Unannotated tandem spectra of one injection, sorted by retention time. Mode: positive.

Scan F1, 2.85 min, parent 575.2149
mz,intensity
163.052,14
167.072,19
181.050,25
233.065,15
261.080,14
261.109,19
269.122,15
337.102,57
365.129,35
575.218,100

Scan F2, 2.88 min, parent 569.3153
mz,intensity
249.032,13
249.109,42
280.167,14
306.988,13
325.197,26
337.044,14
338.126,12
361.166,12
531.087,13
569.308,100

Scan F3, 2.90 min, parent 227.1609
mz,intensity
109.105,30
127.112,71
137.082,20
151.114,35
169.119,20
173.136,32
191.136,24
209.154,87
210.160,16
227.160,100

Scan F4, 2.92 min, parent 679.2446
mz,intensity
181.050,7
329.086,4
337.009,4
337.101,47
338.108,16
365.067,4
365.134,100
366.145,21
367.067,4
381.194,4

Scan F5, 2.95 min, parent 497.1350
mz,intensity
159.122,13
181.050,100
199.052,24
251.120,18
267.153,38
287.097,13
297.142,15
337.080,14
343.050,23
344.092,13

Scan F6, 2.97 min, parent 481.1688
mz,intensity
127.076,10
181.050,100
182.056,13
186.052,8
199.060,10
267.158,56
268.018,8
279.100,11
285.136,9
343.104,40

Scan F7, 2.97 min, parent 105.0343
mz,intensity
104.998,12
105.015,19
105.035,100
105.072,3

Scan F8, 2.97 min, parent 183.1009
mz,intensity
95.082,34
97.106,23
123.122,100
124.124,25
125.091,28
126.097,30
142.963,26
165.078,81
167.073,22
172.077,31

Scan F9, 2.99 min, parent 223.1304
mz,intensity
107.087,65
109.066,45
119.084,57
140.111,48
153.090,87
179.005,64
182.084,53
190.014,34
197.011,100
206.145,38

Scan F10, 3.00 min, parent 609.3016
mz,intensity
99.069,11
107.003,13
251.066,14
262.983,10
267.155,100
293.136,25
295.153,14
337.093,15
365.132,24
366.124,21

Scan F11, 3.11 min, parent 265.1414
mz,intensity
105.038,11
143.061,6
163.119,5
190.071,5
205.087,13
206.099,5
217.082,13
235.094,6
249.110,8
265.140,100

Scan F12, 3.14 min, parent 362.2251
mz,intensity
89.046,40
89.065,47
133.087,58
134.095,26
151.092,39
161.064,32
163.076,100
177.086,46
177.106,57
211.135,36

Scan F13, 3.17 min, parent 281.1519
mz,intensity
107.051,85
133.068,46
134.068,24
161.102,29
167.998,26
187.115,100
188.119,24
189.033,29
245.093,26
279.144,24

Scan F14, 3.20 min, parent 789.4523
mz,intensity
213.117,67
216.082,66
249.158,62
297.034,74
303.147,66
355.044,64
445.218,100
462.145,72
551.286,67
600.290,62

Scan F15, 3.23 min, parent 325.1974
mz,intensity
99.045,13
111.123,14
127.117,16
183.103,15
187.115,13
195.100,12
225.255,12
323.143,19
323.176,28
325.195,100

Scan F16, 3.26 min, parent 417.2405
mz,intensity
133.089,72
149.065,36
164.077,28
165.083,31
167.070,47
177.120,29
193.087,34
233.081,100
283.169,32
387.151,45

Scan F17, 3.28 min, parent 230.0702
mz,intensity
105.033,100
106.038,20
149.033,21
150.042,23
150.066,51
160.995,27
181.050,20
197.013,42
212.096,26
215.023,96

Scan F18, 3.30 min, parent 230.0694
mz,intensity
105.033,100
149.060,73
150.061,79
160.989,38
163.031,57
194.122,40
197.007,72
212.100,44
213.104,43
215.024,37

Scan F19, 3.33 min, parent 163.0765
mz,intensity
104.993,6
105.032,37
106.095,3
163.073,100

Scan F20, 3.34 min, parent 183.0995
mz,intensity
119.081,18
124.086,14
125.044,14
161.092,21
165.089,17
167.096,16
177.956,24
183.099,100

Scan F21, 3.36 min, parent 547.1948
mz,intensity
181.045,3
233.048,3
233.079,16
291.079,2
321.157,4
335.172,3
335.203,3
336.183,3
337.104,100
338.106,18

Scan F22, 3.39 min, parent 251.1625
mz,intensity
105.074,17
107.089,20
109.104,21
136.119,24
171.033,11
191.110,28
215.111,19
234.166,26
247.090,28
251.161,100

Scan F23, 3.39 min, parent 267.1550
mz,intensity
110.058,9
169.083,12
205.024,9
205.163,9
213.095,10
215.021,10
238.009,8
249.114,12
251.113,8
267.156,100

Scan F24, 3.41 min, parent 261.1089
mz,intensity
163.121,100
173.109,76
175.133,57
183.135,35
184.136,39
185.056,37
191.158,57
225.150,45
227.165,43
237.034,41

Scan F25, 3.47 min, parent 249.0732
mz,intensity
105.030,13
129.044,30
153.092,13
171.103,16
175.039,6
189.129,14
210.043,17
232.145,8
247.141,18
249.073,100

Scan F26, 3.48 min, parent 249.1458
mz,intensity
105.079,2
115.078,1
173.097,1
207.128,3
219.047,4
249.145,100

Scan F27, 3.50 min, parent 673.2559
mz,intensity
163.058,11
181.050,100
183.058,6
199.065,17
313.093,6
325.087,6
331.092,6
343.059,10
343.101,30
344.096,8

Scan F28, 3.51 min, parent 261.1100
mz,intensity
101.064,100
167.128,73
179.815,87
203.116,74
225.105,56
242.192,47
243.116,87

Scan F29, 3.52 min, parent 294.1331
mz,intensity
95.083,15
149.063,57
155.042,16
165.086,17
191.098,16
207.137,16
211.098,100
223.140,14
241.193,15
275.176,16

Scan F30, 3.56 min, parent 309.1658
mz,intensity
123.082,10
138.091,11
152.110,10
160.997,10
161.078,9
182.082,11
193.157,11
263.101,12
282.157,10
309.167,100

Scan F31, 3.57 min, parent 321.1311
mz,intensity
105.009,7
105.039,6
122.106,6
137.105,6
177.088,6
181.044,5
236.057,5
287.198,7
303.208,6
321.132,100

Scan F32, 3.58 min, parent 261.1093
mz,intensity
113.092,9
143.095,9
173.136,9
215.137,9
219.039,12
225.150,10
227.093,9
229.041,10
237.072,10
261.106,100

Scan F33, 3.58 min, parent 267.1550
mz,intensity
95.087,15
149.062,59
163.114,19
169.019,14
169.046,15
170.058,25
176.115,13
214.974,13
217.095,14
267.155,100

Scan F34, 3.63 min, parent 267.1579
mz,intensity
82.064,71
139.045,84
147.106,84
162.129,88
191.240,66
193.128,78
209.130,100
231.184,91
249.119,65
249.165,71

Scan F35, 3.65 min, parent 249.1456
mz,intensity
139.071,100
191.079,90
213.134,62

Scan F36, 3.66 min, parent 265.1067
mz,intensity
97.104,30
101.062,28
121.111,37
172.964,34
190.059,40
195.142,39
196.102,38
203.138,37
205.089,100
235.093,28

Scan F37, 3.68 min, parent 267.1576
mz,intensity
91.060,72
95.052,82
145.087,68
153.065,85
163.112,83
175.004,82
195.111,55
249.151,100
251.187,57
265.252,59

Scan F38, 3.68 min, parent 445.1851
mz,intensity
133.091,25
165.060,22
233.038,26
233.074,100
234.079,28
235.070,15
269.010,15
275.117,38
427.182,25
443.327,15

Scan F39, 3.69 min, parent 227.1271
mz,intensity
99.040,44
107.083,16
127.107,23
145.102,22
149.059,57
163.091,16
163.112,41
169.053,19
209.152,100
215.094,20

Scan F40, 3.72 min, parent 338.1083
mz,intensity
99.056,7
121.050,7
135.115,6
143.078,7
205.162,6
209.114,6
237.140,6
255.106,7
318.189,7
338.103,100

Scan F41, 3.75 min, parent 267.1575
mz,intensity
123.118,13
124.088,16
143.109,10
178.981,10
205.085,10
209.120,17
233.150,10
251.167,20
251.197,17
267.156,100

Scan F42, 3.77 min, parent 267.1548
mz,intensity
100.996,33
112.972,26
127.028,32
195.076,23
217.064,33
231.146,33
248.137,27
249.043,21
249.155,45
267.152,100

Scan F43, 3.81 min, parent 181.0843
mz,intensity
99.043,99
121.056,53
135.080,100
136.045,54
136.079,47
137.052,66
163.054,30
163.076,68

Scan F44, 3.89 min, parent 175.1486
mz,intensity
119.077,2
129.091,11
133.098,26
139.105,7
143.073,10
158.011,2
175.149,100

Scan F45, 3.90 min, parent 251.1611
mz,intensity
99.044,4
110.098,3
123.047,3
147.114,3
178.998,3
182.103,3
207.106,2
209.081,4
249.146,2
251.161,100

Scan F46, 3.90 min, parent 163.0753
mz,intensity
105.032,18
109.105,9
111.078,8
156.046,7
163.073,100

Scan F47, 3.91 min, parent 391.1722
mz,intensity
108.086,47
149.022,100
149.061,62
157.101,54
181.086,47
217.154,48
267.050,60
373.209,65
375.210,47
389.193,66

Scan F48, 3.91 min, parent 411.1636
mz,intensity
174.109,46
176.068,45
197.001,48
211.138,43
291.116,49
351.146,100
352.138,61
409.087,78
409.178,59
409.258,93

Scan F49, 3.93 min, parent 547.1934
mz,intensity
233.079,11
234.078,14
251.164,6
261.111,5
289.121,5
335.183,6
337.041,7
337.099,100
338.100,26
339.133,5

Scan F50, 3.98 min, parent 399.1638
mz,intensity
111.072,7
149.061,100
149.143,7
189.077,27
192.035,6
193.088,9
211.090,9
233.107,17
293.102,16
355.048,8

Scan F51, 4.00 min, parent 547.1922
mz,intensity
143.112,3
181.057,3
233.082,20
335.213,4
337.042,7
337.105,100
338.105,22
339.110,8
464.244,3
545.222,3

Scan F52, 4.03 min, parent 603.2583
mz,intensity
195.074,2
261.109,33
262.117,5
263.118,2
289.058,2
291.154,2
345.170,2
365.136,100
366.139,25
367.141,2

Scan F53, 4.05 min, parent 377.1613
mz,intensity
105.031,30
149.060,14
160.990,22
179.004,10
197.016,17
215.021,15
249.097,10
258.101,100
295.081,35
313.096,25

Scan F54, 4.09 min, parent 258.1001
mz,intensity
163.067,39
164.083,73
179.001,30
191.059,28
197.011,80
209.075,29
215.025,100
240.129,34
255.028,28
258.099,47

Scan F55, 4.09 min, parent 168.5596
mz,intensity
100.969,10
105.017,19
105.033,100
123.123,13
130.980,13
131.981,13
141.059,9
149.015,8
167.004,12
167.019,13

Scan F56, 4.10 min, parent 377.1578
mz,intensity
105.035,20
149.059,20
160.984,20
197.018,14
215.027,37
258.099,100
259.108,14
289.123,9
295.084,29
313.095,19

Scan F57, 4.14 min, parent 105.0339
mz,intensity
105.003,15
105.031,100
105.073,14
105.112,3

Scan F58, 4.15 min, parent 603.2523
mz,intensity
188.115,3
221.115,3
261.111,43
262.094,7
262.122,6
337.103,4
365.136,100
366.137,20
367.124,5
367.144,4

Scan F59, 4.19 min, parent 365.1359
mz,intensity
167.072,4
221.117,7
244.101,5
261.148,7
277.072,4
287.165,5
303.120,6
363.126,4
363.188,4
365.131,100

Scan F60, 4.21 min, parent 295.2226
mz,intensity
105.019,31
125.102,31
133.106,45
153.130,29
163.058,30
169.019,32
169.113,36
223.087,33
232.199,31
277.205,100

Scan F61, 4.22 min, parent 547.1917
mz,intensity
101.075,7
123.121,6
233.077,12
301.153,6
303.071,6
307.151,6
310.201,6
337.106,100
338.078,7
338.109,17

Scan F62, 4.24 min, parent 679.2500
mz,intensity
105.071,5
337.053,10
337.100,50
338.107,10
363.167,4
365.131,100
366.142,21
373.201,4
665.394,4
677.362,4

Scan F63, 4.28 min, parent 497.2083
mz,intensity
179.105,2
197.096,2
239.016,2
259.093,100
260.098,17
261.039,4
261.109,60
262.113,9
285.051,2
495.317,2

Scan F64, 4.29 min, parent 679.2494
mz,intensity
123.082,7
265.132,7
337.102,80
338.074,7
338.106,15
365.063,18
365.131,100
365.209,12
366.137,28
471.172,10

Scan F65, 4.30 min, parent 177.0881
mz,intensity
119.049,8
177.090,100

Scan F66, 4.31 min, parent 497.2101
mz,intensity
219.042,6
233.073,6
257.117,5
259.094,38
261.060,17
261.110,100
262.111,8
303.030,6
437.177,6
495.237,12

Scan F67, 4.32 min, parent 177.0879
mz,intensity
148.924,12
177.085,100

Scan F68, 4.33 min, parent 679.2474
mz,intensity
289.176,4
335.180,5
337.103,63
338.100,4
339.185,4
365.134,100
366.140,14
367.157,6
368.181,4
471.193,13

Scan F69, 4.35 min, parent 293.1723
mz,intensity
94.059,16
107.070,17
177.082,29
178.087,17
183.099,27
229.068,17
275.147,16
277.167,23
277.210,28
293.170,100

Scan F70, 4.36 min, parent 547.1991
mz,intensity
113.966,4
163.069,4
233.079,16
246.149,5
309.164,5
337.017,4
337.103,100
338.107,17
463.207,4
527.220,4

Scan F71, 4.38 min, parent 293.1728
mz,intensity
83.093,87
93.072,73
123.041,87
147.128,77
161.107,64
175.146,61
223.153,69
275.205,100
276.179,63
291.136,86

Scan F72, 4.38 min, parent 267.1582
mz,intensity
125.096,14
149.060,22
153.124,17
166.134,15
190.083,15
204.103,14
208.087,14
217.110,15
233.118,14
267.155,100

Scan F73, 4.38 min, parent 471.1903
mz,intensity
188.105,6
191.145,7
209.082,6
211.099,11
233.079,27
235.125,5
259.090,7
259.134,7
261.111,100
262.118,13

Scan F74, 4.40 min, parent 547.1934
mz,intensity
178.987,6
233.072,19
261.106,5
337.022,6
337.106,100
338.103,30
339.106,4
436.950,5
499.373,5
545.328,7

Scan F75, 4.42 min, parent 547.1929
mz,intensity
123.048,5
233.076,19
279.141,4
337.048,8
337.104,100
338.042,4
338.104,18
338.178,6
339.112,4
339.207,4

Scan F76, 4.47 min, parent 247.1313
mz,intensity
137.096,17
165.025,9
173.153,18
197.016,13
202.132,18
211.158,13
226.117,21
247.132,100

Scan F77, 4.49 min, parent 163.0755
mz,intensity
105.033,33
108.131,3
135.117,5
163.079,100

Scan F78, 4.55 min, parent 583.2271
mz,intensity
121.061,26
174.116,26
201.130,45
267.154,86
337.090,27
463.192,100
464.205,27
523.219,77
524.209,36
581.354,29

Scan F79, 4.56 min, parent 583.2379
mz,intensity
149.056,9
201.126,20
261.143,11
337.101,21
347.197,12
403.165,10
523.209,50
524.239,10
581.228,11
583.244,100

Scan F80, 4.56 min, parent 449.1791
mz,intensity
163.075,13
227.131,12
229.016,6
229.078,10
259.163,7
289.095,7
447.170,7
447.226,8
447.282,11
449.176,100

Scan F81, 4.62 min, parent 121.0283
mz,intensity
121.027,100
121.130,3

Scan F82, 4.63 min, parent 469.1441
mz,intensity
133.097,13
233.076,34
259.092,13
261.079,21
261.109,100
262.111,12
263.076,11
419.103,11
466.290,10
469.140,73

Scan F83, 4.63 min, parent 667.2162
mz,intensity
173.111,14
261.181,8
337.097,43
337.193,8
338.105,21
351.213,12
353.028,13
353.099,100
354.065,8
354.101,21

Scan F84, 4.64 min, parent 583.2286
mz,intensity
101.055,14
161.135,12
267.108,15
267.155,21
285.995,12
337.114,13
463.226,18
523.218,47
581.357,14
583.236,100

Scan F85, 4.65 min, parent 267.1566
mz,intensity
105.036,12
123.113,9
177.130,11
183.090,8
227.061,10
231.110,8
241.064,7
249.112,12
265.170,8
267.154,100

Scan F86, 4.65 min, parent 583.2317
mz,intensity
177.112,21
217.058,18
267.156,22
337.108,32
344.182,18
463.183,53
464.192,23
523.210,36
580.348,17
583.234,100

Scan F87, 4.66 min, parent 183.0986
mz,intensity
97.062,12
125.034,11
141.094,19
148.053,21
150.981,13
159.953,25
165.085,30
167.072,18
167.097,8
183.102,100

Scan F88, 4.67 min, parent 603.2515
mz,intensity
165.081,7
211.060,7
261.109,31
262.114,7
337.101,16
365.030,7
365.134,100
366.133,19
367.129,7
601.267,7

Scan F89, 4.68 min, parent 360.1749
mz,intensity
105.038,22
127.117,15
160.993,13
163.051,28
163.078,100
169.095,15
205.104,12
209.078,15
223.131,13
293.175,11

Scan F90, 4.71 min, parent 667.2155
mz,intensity
335.190,7
335.225,8
337.105,100
338.108,26
353.100,95
354.099,18
366.126,6
609.236,9
609.279,6
610.260,6

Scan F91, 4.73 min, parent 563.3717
mz,intensity
103.057,7
227.122,8
251.124,8
261.108,7
323.182,11
337.098,17
353.106,8
561.294,13
561.336,14
563.373,100

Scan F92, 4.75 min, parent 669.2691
mz,intensity
169.093,11
227.144,16
287.167,11
429.183,14
549.199,11
549.220,12
609.233,40
610.249,10
667.323,9
669.275,100

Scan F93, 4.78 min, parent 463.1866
mz,intensity
117.086,33
198.138,36
233.080,60
237.080,33
259.018,36
261.113,55
316.079,34
347.109,100
349.207,60
461.225,66

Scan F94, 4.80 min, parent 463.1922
mz,intensity
141.059,4
149.063,4
233.076,6
243.093,4
261.092,5
347.110,13
373.202,4
428.178,4
461.261,7
463.191,100

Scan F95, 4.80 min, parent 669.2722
mz,intensity
168.095,12
193.106,9
249.117,10
489.203,10
550.236,13
609.245,20
610.252,10
611.272,9
667.429,10
669.276,100

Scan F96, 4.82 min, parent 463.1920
mz,intensity
175.062,5
227.146,6
243.082,15
244.082,6
272.199,6
335.253,4
347.106,13
403.009,5
461.289,7
463.194,100

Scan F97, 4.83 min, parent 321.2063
mz,intensity
119.085,16
145.108,13
179.001,19
183.170,15
197.087,15
210.139,18
285.106,15
305.089,14
305.170,22
321.202,100

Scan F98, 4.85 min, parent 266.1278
mz,intensity
89.026,44
145.088,37
163.074,54
191.049,30
191.091,46
208.996,70
221.074,30
225.039,31
237.048,57
248.151,100

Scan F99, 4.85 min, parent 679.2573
mz,intensity
143.082,4
243.097,7
335.221,19
336.217,6
337.101,49
337.196,5
338.107,10
365.064,7
365.137,100
366.139,18

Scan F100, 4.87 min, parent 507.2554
mz,intensity
249.126,10
261.053,12
261.112,100
262.113,24
267.059,7
267.164,6
291.205,6
348.114,6
381.175,7
505.283,10

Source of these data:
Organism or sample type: Homo sapiens
Acquired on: maXis
Material: skin swab
Clinical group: deceased
Treatment: decomposition of donor body outdoors
Method: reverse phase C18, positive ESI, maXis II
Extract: 80% methanol
Project: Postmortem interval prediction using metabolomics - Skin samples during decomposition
